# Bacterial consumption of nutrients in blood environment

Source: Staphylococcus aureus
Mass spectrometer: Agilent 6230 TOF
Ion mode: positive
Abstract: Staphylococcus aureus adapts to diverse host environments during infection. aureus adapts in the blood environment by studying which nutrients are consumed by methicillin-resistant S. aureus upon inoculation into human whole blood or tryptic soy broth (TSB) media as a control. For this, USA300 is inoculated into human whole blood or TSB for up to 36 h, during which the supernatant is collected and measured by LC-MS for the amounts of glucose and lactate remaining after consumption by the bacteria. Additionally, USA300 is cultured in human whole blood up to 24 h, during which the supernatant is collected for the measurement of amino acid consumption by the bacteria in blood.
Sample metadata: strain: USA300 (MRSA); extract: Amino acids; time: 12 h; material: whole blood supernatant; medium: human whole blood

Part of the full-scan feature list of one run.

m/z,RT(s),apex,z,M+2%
210.118,92,1.1e4,-,-
514.303,92,1.1e4,-,-
142.113,92,1.1e4,-,-
207.173,92,1.0e4,-,-
340.211,92,1.0e4,-,-
287.277,92,9.9e3,-,-
524.376,92,7.2e3,-,-
136.113,93,2.9e4,-,-
182.192,93,2.7e4,-,-
108.082,93,2.6e4,-,-
242.287,93,2.4e4,-,-
176.040,93,2.2e4,-,-
398.330,93,2.1e4,-,-
280.146,93,2.1e4,-,-
312.365,93,2.0e4,-,-
288.289,93,1.7e4,-,-
310.980,93,1.7e4,-,-
493.020,93,1.6e4,-,-
200.238,93,1.6e4,-,-
506.477,93,1.6e4,-,-
284.323,93,1.6e4,-,-
164.138,93,1.6e4,-,-
230.114,93,1.4e4,-,-
308.134,93,1.4e4,-,-
166.105,93,1.3e4,-,-
501.225,93,1.2e4,-,-
326.955,93,1.1e4,-,-
430.050,93,1.1e4,-,-
429.214,93,1.0e4,-,-
479.008,93,1.0e4,-,-
193.152,93,9.4e3,-,-
174.182,93,8.6e3,-,-
206.189,93,8.3e3,-,-
354.988,94,3.5e4,-,-
161.133,94,3.3e4,-,-
93.091,94,2.8e4,-,-
144.117,94,2.5e4,-,-
70.066,94,2.4e4,-,-
150.127,94,2.4e4,-,-
158.096,94,2.3e4,-,-
133.960,94,1.8e4,-,-
419.041,94,1.4e4,-,-
205.091,94,1.2e4,-,-
186.010,94,1.1e4,-,-
185.129,94,1.1e4,-,-
279.215,94,9.2e3,-,-
263.237,94,9.2e3,-,-
138.092,94,8.6e3,-,-
100.988,94,8.1e3,-,-
154.126,94,7.0e3,-,-
190.056,95,2.4e4,-,-
302.308,95,2.0e4,-,-
713.442,95,1.6e4,-,-
86.061,95,1.1e4,-,-
199.061,95,1.1e4,-,-
458.072,95,1.0e4,-,-
312.236,95,7.8e3,-,-
187.043,96,2.5e4,-,-
80.974,96,2.4e4,-,-
240.096,96,2.1e4,-,-
826.219,96,1.3e4,1,-
235.143,96,8.1e3,-,-
237.153,96,7.5e3,-,-
400.011,96,7.3e3,-,-
227.176,97,3.1e4,-,-
173.062,97,2.9e4,-,-
231.103,97,2.4e4,-,-
173.134,97,2.1e4,-,-
174.148,97,1.9e4,-,-
536.311,97,1.1e4,-,-
515.423,97,8.9e3,-,-
238.158,98,3.6e4,-,-
767.157,98,3.2e4,1,90
365.171,98,1.5e4,-,-
330.173,98,1.5e4,-,-
711.095,98,1.4e4,-,-
92.071,98,1.4e4,-,-
568.302,98,1.2e4,-,-
206.137,98,1.0e4,-,-
512.138,98,8.5e3,-,-
379.056,98,8.2e3,-,-
236.119,99,2.7e4,-,-
274.277,99,2.6e4,-,-
256.297,99,1.9e4,-,-
429.323,99,1.8e4,-,-
297.062,99,1.7e4,-,-
824.223,99,1.5e4,-,-
357.077,99,1.3e4,-,-
546.296,99,9.4e3,-,-
142.105,99,8.6e3,-,-
479.290,99,7.9e3,-,-
125.082,99,6.7e3,-,-
218.157,100,1.5e4,-,-
713.093,100,1.2e4,-,-
293.119,100,9.7e3,-,-
340.203,100,9.2e3,-,-
353.990,100,8.1e3,-,-
340.348,100,6.7e3,-,-
112.999,101,3.6e4,-,-
532.396,101,2.1e4,1,-
517.243,101,1.2e4,-,-
137.109,101,1.2e4,-,-
344.330,101,1.0e4,-,-
771.152,101,9.4e3,-,-
343.057,101,9.0e3,-,-
439.257,101,8.7e3,-,-
336.324,101,8.4e3,-,-
757.466,101,8.3e3,-,-
503.170,101,8.2e3,-,-
660.313,101,7.5e3,-,-
752.517,101,7.4e3,-,-
666.687,101,6.9e3,-,-
402.325,101,6.9e3,-,-
215.176,102,3.0e4,-,-
256.090,102,2.1e4,-,-
322.185,102,1.6e4,-,-
440.244,102,1.5e4,-,-
176.088,102,1.1e4,-,-
394.251,102,1.0e4,-,-
578.390,102,9.4e3,-,-
260.164,102,9.2e3,-,-
422.230,102,8.8e3,-,-
493.176,102,7.9e3,-,-
472.201,102,7.7e3,-,-
466.345,102,7.6e3,-,-
524.383,102,7.4e3,-,-
319.150,102,6.8e3,-,-
588.277,102,6.7e3,-,-
477.200,103,2.4e4,1,-
249.094,103,1.5e4,-,-
155.012,103,1.1e4,-,-
614.487,103,9.6e3,-,-
470.111,103,8.6e3,-,-
384.349,104,2.4e4,-,-
175.073,104,2.3e4,-,-
228.193,104,2.0e4,-,-
267.017,104,1.9e4,-,-
337.068,104,1.9e4,-,-
356.148,104,1.7e4,-,-
1087.008,104,1.2e4,-,-
565.572,104,1.2e4,-,-
795.423,104,1.1e4,-,-
570.458,104,1.0e4,-,-
540.324,104,9.8e3,-,-
539.342,104,8.9e3,-,-
453.204,105,1.8e4,-,-
454.215,105,6.9e3,-,-
604.213,106,7.7e3,-,-
537.530,107,3.0e4,-,-
468.100,107,2.5e4,-,-
776.345,107,2.4e4,1,-
487.353,107,1.4e4,-,-
365.158,107,1.4e4,-,-
526.424,107,1.2e4,-,-
624.334,107,1.1e4,-,-
556.280,107,1.1e4,-,-
440.228,107,1.0e4,-,-
541.233,107,8.7e3,-,-
457.341,107,8.1e3,-,-
528.404,107,7.7e3,-,-
344.213,107,7.4e3,-,-
424.352,107,7.3e3,-,-
411.045,107,7.1e3,-,-
798.334,107,7.1e3,-,-
677.337,107,7.0e3,-,-
512.409,107,6.7e3,-,-
468.380,107,6.5e3,-,-
153.055,108,2.8e4,-,-
262.170,108,2.7e4,-,-
394.344,108,2.6e4,1,-
384.339,108,2.6e4,-,-
516.238,108,1.8e4,-,-
350.317,108,1.6e4,-,-
458.370,108,1.6e4,-,-
399.240,108,1.5e4,-,-
261.122,108,1.3e4,-,-
568.293,108,1.3e4,-,-
565.563,108,1.2e4,-,-
520.428,108,1.1e4,-,-
340.190,108,9.8e3,-,-
578.381,108,9.0e3,-,-
444.328,108,7.9e3,-,-
424.136,108,7.7e3,-,-
283.272,108,7.2e3,-,-
187.215,108,6.7e3,-,-
339.197,108,6.7e3,-,-
737.541,108,6.7e3,-,-
96.994,108,6.5e3,-,-
546.285,109,9.5e3,-,-
555.184,109,7.3e3,-,-
63.034,110,3.4e4,-,-
163.081,110,2.8e4,-,-
489.203,110,1.9e4,-,-
397.206,110,1.8e4,-,-
520.334,110,1.7e4,-,-
438.377,110,1.5e4,-,-
460.320,110,1.3e4,-,-
425.166,110,1.3e4,-,-
199.097,110,1.3e4,-,-
587.271,110,1.1e4,-,-
672.197,110,1.0e4,-,-
435.198,110,9.0e3,-,-
580.310,110,8.5e3,-,-
524.375,110,8.1e3,-,-
466.338,110,7.4e3,-,-
146.969,110,7.3e3,-,-
350.133,110,7.2e3,-,-
189.077,111,3.3e4,-,-
180.089,111,1.5e4,-,-
460.330,111,1.3e4,-,-
398.366,111,9.7e3,-,-
472.100,111,7.9e3,-,-
108.073,111,6.9e3,-,-
215.163,111,6.7e3,-,-
592.116,112,1.2e4,-,-
871.264,112,8.8e3,-,-
849.289,112,8.8e3,-,-
553.182,113,1.5e4,-,-
394.244,113,9.7e3,-,-
417.049,114,3.1e4,1,-
674.230,114,1.9e4,-,-
429.321,114,9.6e3,-,-
447.350,114,8.0e3,-,-
613.898,114,6.8e3,-,-
466.343,114,6.5e3,-,-
657.273,115,2.6e4,1,-
181.037,115,2.5e4,-,-
909.417,115,1.1e4,1,-
371.198,115,9.0e3,-,-
515.412,115,8.5e3,-,-
478.202,115,8.4e3,-,-
412.182,115,7.7e3,-,-
470.107,115,7.5e3,-,-
350.141,115,6.6e3,-,-
558.073,117,7.1e3,-,-
520.334,118,1.9e4,-,-
723.487,118,1.1e4,-,-
679.254,118,6.9e3,-,-
199.097,119,2.8e4,-,-
384.338,119,2.4e4,-,-
614.132,119,2.0e4,1,65
561.213,119,1.1e4,-,-
357.161,119,9.6e3,-,-
427.199,120,1.7e4,-,-
458.373,120,1.4e4,-,-
517.245,120,7.4e3,-,-
444.326,120,7.4e3,-,-
670.199,121,1.5e4,-,-
363.145,121,8.6e3,-,-
518.257,121,7.4e3,-,-
394.344,122,2.3e4,-,-
489.203,122,2.2e4,-,-
546.281,122,1.5e4,-,-
589.475,122,1.3e4,-,-
322.173,122,1.3e4,-,-
429.312,122,9.4e3,-,-
520.420,122,9.1e3,-,-
490.308,122,8.6e3,-,-
462.205,122,7.2e3,-,-
257.084,122,6.5e3,-,-
591.251,123,9.4e3,-,-
478.280,123,7.8e3,-,-
393.209,123,7.2e3,-,-
533.250,124,1.9e4,1,-
86.059,124,1.4e4,-,-
492.188,124,1.2e4,-,-
524.297,124,8.6e3,-,-
356.068,126,3.0e4,-,-
266.199,126,2.6e4,1,-
210.136,126,2.2e4,-,-
520.357,126,1.1e4,-,-
553.102,127,9.1e3,-,-
523.201,127,8.1e3,-,-
466.330,127,6.9e3,-,-
397.080,127,6.8e3,-,-
123.091,128,3.3e4,-,-
271.098,128,1.8e4,-,-
218.111,128,1.1e4,-,-
592.119,128,9.6e3,-,-
474.374,128,8.6e3,-,-
201.159,128,8.6e3,-,-
507.229,128,8.0e3,-,-
378.050,128,7.6e3,-,-
236.119,129,2.1e4,-,-
412.048,130,2.4e4,1,31
394.153,130,1.1e4,-,-
244.094,130,8.8e3,-,-
181.107,130,7.8e3,-,-
417.045,131,3.4e4,1,14
172.122,131,3.3e4,-,-
352.119,131,1.4e4,-,-
261.055,131,1.2e4,-,-
236.008,131,1.1e4,-,-
161.131,131,1.1e4,-,-
360.981,131,9.7e3,-,-
174.128,131,9.3e3,-,-
455.149,131,8.8e3,-,-
295.214,131,8.3e3,-,-
282.151,131,7.9e3,-,-
854.310,131,7.2e3,-,-
200.065,132,3.5e4,-,-
269.101,132,3.0e4,1,-
296.026,132,3.0e4,-,-
258.108,132,2.7e4,-,-
220.027,132,2.1e4,-,-
256.089,132,1.8e4,-,-
448.249,132,1.8e4,-,-
218.157,132,1.7e4,-,-
187.042,132,1.5e4,-,-
257.112,132,1.3e4,-,-
561.224,132,1.1e4,-,-
558.377,132,9.8e3,-,-
244.095,132,9.5e3,-,-
470.110,132,8.1e3,-,-
239.076,132,8.1e3,-,-
136.119,132,7.0e3,-,-
297.063,133,3.6e4,-,-
145.025,133,3.0e4,-,-
468.111,133,3.0e4,-,-
116.069,133,2.9e4,-,-
181.041,133,2.9e4,-,-
203.070,133,2.8e4,-,-
173.058,133,2.4e4,-,-
186.059,133,2.4e4,-,-
349.156,133,1.6e4,-,-
80.973,133,1.4e4,-,-
322.191,133,1.4e4,-,-
145.097,133,9.5e3,-,-
205.093,133,8.8e3,-,-
176.143,133,8.4e3,-,-
206.139,133,7.9e3,-,-
216.085,133,7.8e3,-,-
204.093,133,7.4e3,-,-
469.124,133,7.3e3,-,-
260.169,133,7.1e3,-,-
280.166,133,7.0e3,-,-
299.060,133,6.8e3,-,-
237.149,133,6.7e3,-,-
153.103,134,2.4e4,-,-
427.221,134,1.6e4,-,-
187.045,134,1.4e4,-,-
467.120,134,1.3e4,-,-
393.221,134,1.2e4,-,-
348.148,134,1.1e4,-,-
213.126,134,9.7e3,-,-
144.115,134,9.6e3,-,-
353.990,134,8.7e3,-,-
169.098,134,8.5e3,-,-
154.029,134,7.9e3,-,-
515.414,134,7.2e3,-,-
693.316,134,7.0e3,-,-
185.095,135,2.0e4,-,-
599.404,135,1.9e4,-,-
594.251,135,1.3e4,-,-
458.377,135,1.2e4,-,-
794.324,135,9.4e3,-,-
413.325,135,6.8e3,-,-
399.310,136,2.4e4,-,-
398.221,136,1.1e4,-,-
419.195,136,1.1e4,-,-
518.262,136,9.8e3,-,-
488.363,136,6.7e3,-,-
534.263,137,1.2e4,-,-
533.252,138,3.3e4,-,-
399.127,138,3.0e4,1,-
482.279,138,2.5e4,1,-
300.206,138,1.5e4,-,-
595.350,138,8.0e3,-,-
434.254,138,7.4e3,-,-
256.177,139,2.4e4,1,-
175.004,139,2.2e4,-,-
520.380,139,1.6e4,-,-
211.137,139,1.5e4,-,-
474.378,139,1.4e4,-,-
311.045,139,1.4e4,-,-
372.256,139,1.2e4,-,-
522.370,139,1.0e4,-,-
219.104,139,9.5e3,-,-
339.209,139,8.1e3,-,-
572.280,139,7.9e3,-,-
380.137,139,7.8e3,-,-
182.112,139,6.5e3,-,-
520.388,140,1.7e4,-,-
379.200,140,1.7e4,-,-
523.201,140,1.1e4,-,-
341.143,140,8.0e3,-,-
651.449,140,7.9e3,-,-
312.238,140,6.8e3,-,-
226.122,141,1.1e4,-,-
393.157,141,1.1e4,-,-
284.047,142,1.1e4,-,-
490.283,142,8.8e3,-,-
553.303,143,1.8e4,1,-
507.038,143,1.4e4,-,-
534.075,143,8.8e3,-,-
512.159,143,8.8e3,-,-
356.323,144,9.4e3,-,-
636.426,144,6.7e3,-,-
450.307,144,6.6e3,-,-
186.066,145,2.2e4,-,-
